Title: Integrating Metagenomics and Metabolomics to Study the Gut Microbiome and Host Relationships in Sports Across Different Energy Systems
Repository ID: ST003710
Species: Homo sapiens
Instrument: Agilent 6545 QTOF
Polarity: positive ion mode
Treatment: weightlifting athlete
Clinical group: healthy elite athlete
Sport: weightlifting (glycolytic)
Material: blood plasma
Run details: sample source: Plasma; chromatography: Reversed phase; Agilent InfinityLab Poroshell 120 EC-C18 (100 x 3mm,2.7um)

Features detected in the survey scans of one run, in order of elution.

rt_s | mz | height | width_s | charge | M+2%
722 | 605.277 | 2.3e3 | 9 | - | -
722 | 577.279 | 2.0e3 | 6 | - | -
722 | 581.278 | 2.0e3 | 5 | - | -
722 | 1092.596 | 1.9e3 | 4 | - | -
722 | 600.433 | 1.7e3 | 16 | - | -
722 | 796.586 | 1.6e3 | 13 | - | -
722 | 746.603 | 1.6e3 | 13 | - | -
722 | 604.271 | 1.5e3 | 9 | - | -
722 | 501.239 | 1.3e3 | 7 | - | -
722 | 690.263 | 1.1e3 | 9 | - | -
723 | 1070.161 | 7.6e3 | 4 | 2 | -
723 | 550.315 | 6.8e3 | 5 | - | -
723 | 810.988 | 6.6e3 | 4 | 1 | -
723 | 1081.660 | 6.1e3 | 4 | 1 | -
723 | 485.265 | 5.8e3 | 7 | 1 | -
723 | 541.328 | 5.4e3 | 4 | 2 | -
723 | 809.488 | 5.4e3 | 4 | 2 | -
723 | 1087.671 | 5.0e3 | 5 | 1 | -
723 | 1025.689 | 4.9e3 | 5 | 1 | -
723 | 867.358 | 4.8e3 | 6 | - | -
723 | 578.276 | 4.7e3 | 7 | - | -
723 | 1035.191 | 4.6e3 | 4 | - | -
723 | 1017.691 | 4.0e3 | 4 | 1 | -
723 | 551.317 | 4.0e3 | 4 | - | -
723 | 794.015 | 3.7e3 | 4 | 2 | -
723 | 579.275 | 3.3e3 | 8 | - | -
723 | 576.275 | 3.2e3 | 6 | - | -
723 | 258.110 | 3.1e3 | 6 | - | -
723 | 606.309 | 3.0e3 | 8 | 1 | -
723 | 533.341 | 3.0e3 | 5 | - | -
723 | 1056.621 | 3.0e3 | 4 | - | -
723 | 624.280 | 2.9e3 | 6 | - | -
723 | 617.279 | 2.9e3 | 8 | - | -
723 | 1050.667 | 2.8e3 | 4 | - | -
723 | 590.331 | 2.6e3 | 7 | 1 | 58
723 | 775.013 | 2.5e3 | 4 | 2 | -
723 | 580.273 | 2.4e3 | 7 | - | -
723 | 820.478 | 2.4e3 | 6 | - | -
723 | 314.029 | 2.2e3 | 5 | - | -
723 | 1094.616 | 2.0e3 | 4 | - | -
723 | 521.335 | 1.9e3 | 7 | - | -
723 | 593.277 | 1.7e3 | 5 | - | -
723 | 559.804 | 1.7e3 | 4 | - | -
723 | 614.252 | 1.6e3 | 8 | - | -
723 | 626.278 | 1.4e3 | 8 | 1 | -
723 | 940.094 | 1.3e3 | 4 | - | -
723 | 619.279 | 1.2e3 | 5 | - | -
723 | 790.993 | 1.2e3 | 4 | - | -
723 | 809.352 | 1.2e3 | 8 | - | -
724 | 564.325 | 6.7e3 | 7 | 1 | 34
724 | 125.000 | 5.5e3 | 6 | - | -
724 | 639.434 | 3.0e3 | 5 | - | -
724 | 240.100 | 2.1e3 | 6 | - | -
724 | 596.372 | 2.1e3 | 5 | - | -
724 | 805.508 | 2.0e3 | 5 | - | -
724 | 612.249 | 1.8e3 | 10 | - | -
724 | 561.360 | 1.5e3 | 7 | - | -
724 | 889.339 | 1.4e3 | 9 | - | -
724 | 265.253 | 1.3e3 | 13 | - | -
725 | 518.303 | 3.5e3 | 4 | - | -
725 | 689.261 | 2.7e3 | 10 | - | -
725 | 556.406 | 1.9e3 | 11 | - | -
725 | 642.300 | 1.6e3 | 10 | - | -
725 | 661.310 | 1.3e3 | 10 | - | -
725 | 505.389 | 1.2e3 | 25 | - | -
725 | 606.274 | 1.2e3 | 8 | - | -
726 | 644.264 | 3.4e3 | 10 | 1 | 37
726 | 277.180 | 2.4e3 | 6 | - | -
726 | 627.261 | 2.1e3 | 9 | - | -
726 | 613.243 | 1.9e3 | 9 | - | -
726 | 671.201 | 1.4e3 | 11 | - | -
726 | 81.938 | 1.1e3 | 27 | - | -
727 | 476.373 | 3.9e3 | 4 | - | -
727 | 428.373 | 2.1e3 | 9 | - | -
727 | 417.336 | 1.7e3 | 5 | - | -
728 | 414.358 | 2.4e3 | 4 | - | -
728 | 112.100 | 1.3e3 | 9 | - | -
729 | 480.309 | 2.5e3 | 3 | - | -
729 | 399.181 | 1.3e3 | 6 | - | -
729 | 809.622 | 1.2e3 | 7 | - | -
730 | 530.325 | 3.5e3 | 4 | - | -
731 | 163.075 | 6.8e3 | 10 | - | -
731 | 299.162 | 5.5e3 | 4 | - | -
731 | 105.034 | 4.8e3 | 12 | - | -
731 | 325.143 | 1.6e3 | 7 | - | -
731 | 768.553 | 1.5e3 | 41 | - | -
732 | 421.233 | 3.8e3 | 5 | - | -
732 | 365.136 | 3.0e3 | 5 | - | -
732 | 445.295 | 2.8e3 | 5 | - | -
732 | 585.374 | 1.3e3 | 46 | - | -
734 | 594.353 | 2.9e3 | 4 | - | -
735 | 532.339 | 5.3e3 | 5 | 1 | -
735 | 511.402 | 1.6e3 | 11 | - | -
736 | 416.373 | 2.1e3 | 8 | 1 | -
736 | 118.098 | 1.2e3 | 34 | - | -
738 | 115.964 | 1.4e3 | 5 | - | -
739 | 452.374 | 6.9e3 | 4 | 1 | -
739 | 358.369 | 4.1e3 | 5 | - | -
739 | 414.358 | 2.8e3 | 5 | - | -
739 | 466.329 | 2.2e3 | 5 | - | -
739 | 219.175 | 2.1e3 | 4 | - | -
739 | 121.039 | 1.2e3 | 20 | - | -
740 | 458.349 | 2.2e3 | 6 | - | -
740 | 566.400 | 1.2e3 | 10 | - | -
740 | 225.132 | 1.1e3 | 18 | - | -
741 | 309.327 | 5.6e3 | 4 | - | -
741 | 271.264 | 3.0e3 | 42 | - | -
741 | 385.379 | 2.2e3 | 6 | - | -
741 | 787.659 | 1.9e3 | 9 | - | -
741 | 468.310 | 1.8e3 | 4 | - | -
741 | 149.133 | 1.2e3 | 6 | - | -
742 | 281.173 | 5.2e3 | 5 | - | -
742 | 83.049 | 3.5e3 | 4 | - | -
742 | 129.055 | 2.1e3 | 6 | - | -
742 | 112.100 | 1.3e3 | 5 | - | -
743 | 111.044 | 7.6e3 | 5 | - | -
743 | 369.384 | 3.8e3 | 8 | 1 | -
743 | 440.410 | 2.0e3 | 6 | - | -
743 | 55.055 | 1.7e3 | 8 | - | -
744 | 522.876 | 1.7e3 | 8 | - | -
745 | 530.359 | 6.1e3 | 5 | - | -
745 | 277.216 | 1.3e3 | 11 | - | -
746 | 104.107 | 6.4e3 | 6 | - | -
746 | 500.362 | 5.2e3 | 5 | 2 | -
746 | 632.265 | 2.1e3 | 5 | - | -
746 | 491.849 | 1.6e3 | 10 | - | -
746 | 479.335 | 1.3e3 | 36 | - | -
747 | 223.064 | 6.3e3 | 4 | 1 | -
747 | 281.052 | 4.6e3 | 6 | 1 | -
747 | 225.043 | 3.7e3 | 4 | - | -
747 | 371.101 | 2.9e3 | 4 | - | -
747 | 360.362 | 2.2e3 | 6 | - | -
747 | 95.951 | 1.3e3 | 23 | - | -
747 | 609.274 | 1.3e3 | 4 | - | -
748 | 570.354 | 4.3e3 | 5 | - | -
748 | 469.836 | 2.7e3 | 6 | 2 | -
748 | 259.112 | 2.5e3 | 5 | - | -
748 | 346.009 | 1.9e3 | 23 | - | -
748 | 796.585 | 1.7e3 | 23 | - | -
748 | 118.107 | 1.2e3 | 64 | - | -
749 | 478.347 | 5.2e3 | 6 | 2 | -
749 | 572.450 | 1.4e3 | 4 | - | -
750 | 447.823 | 4.0e3 | 7 | - | -
750 | 443.206 | 3.7e3 | 8 | - | -
750 | 319.285 | 3.4e3 | 6 | - | -
750 | 459.179 | 3.3e3 | 6 | - | -
750 | 456.337 | 3.0e3 | 8 | 2 | -
750 | 341.267 | 2.2e3 | 6 | - | -
750 | 568.428 | 2.1e3 | 49 | - | -
750 | 894.635 | 1.7e3 | 7 | - | -
750 | 114.091 | 1.2e3 | 53 | - | -
751 | 548.335 | 3.1e3 | 4 | - | -
751 | 421.225 | 2.2e3 | 8 | - | -
751 | 132.102 | 1.4e3 | 9 | - | -
752 | 850.610 | 4.4e3 | 5 | 1 | -
752 | 425.810 | 3.2e3 | 5 | 2 | -
752 | 279.233 | 2.6e3 | 8 | - | -
752 | 273.186 | 2.5e3 | 6 | - | -
752 | 133.102 | 1.6e3 | 19 | - | -
752 | 434.824 | 1.1e3 | 6 | - | -
753 | 281.051 | 5.0e3 | 5 | - | -
753 | 225.044 | 4.4e3 | 5 | - | -
753 | 297.083 | 3.7e3 | 9 | - | -
753 | 371.102 | 3.6e3 | 4 | - | -
753 | 355.071 | 3.6e3 | 4 | - | -
753 | 149.059 | 2.2e3 | 8 | - | -
753 | 411.094 | 1.9e3 | 3 | - | -
753 | 207.033 | 1.7e3 | 7 | - | -
753 | 209.012 | 1.4e3 | 8 | - | -
753 | 371.165 | 1.3e3 | 8 | - | -
754 | 324.364 | 4.8e3 | 7 | - | -
754 | 327.199 | 1.5e3 | 11 | - | -
754 | 884.506 | 1.2e3 | 13 | - | -
754 | 95.086 | 1.1e3 | 11 | - | -
756 | 135.117 | 1.4e3 | 81 | - | -
756 | 128.952 | 1.1e3 | 11 | - | -
757 | 548.371 | 7.7e3 | 5 | - | -
757 | 810.649 | 3.3e3 | 11 | - | -
757 | 68.998 | 2.9e3 | 7 | - | -
757 | 150.040 | 2.3e3 | 6 | - | -
757 | 399.180 | 2.0e3 | 6 | - | -
757 | 150.051 | 1.8e3 | 4 | - | -
757 | 720.557 | 1.7e3 | 11 | - | -
758 | 111.008 | 7.8e3 | 6 | - | -
758 | 259.154 | 7.7e3 | 4 | 1 | -
758 | 93.034 | 6.4e3 | 6 | - | -
758 | 742.576 | 6.4e3 | 5 | 1 | -
758 | 705.590 | 6.2e3 | 4 | 1 | -
758 | 139.003 | 6.0e3 | 5 | - | -
758 | 191.143 | 5.7e3 | 7 | 1 | -
758 | 687.545 | 5.6e3 | 4 | 1 | -
758 | 813.683 | 5.6e3 | 4 | 1 | 27
758 | 706.539 | 4.8e3 | 5 | 1 | -
758 | 598.388 | 4.4e3 | 4 | - | -
758 | 496.375 | 4.3e3 | 5 | 1 | -
758 | 767.578 | 4.3e3 | 6 | - | -
758 | 792.590 | 4.2e3 | 6 | 1 | -
758 | 506.362 | 4.1e3 | 5 | - | -
758 | 719.569 | 4.0e3 | 4 | 1 | -
758 | 306.092 | 3.9e3 | 5 | 1 | -
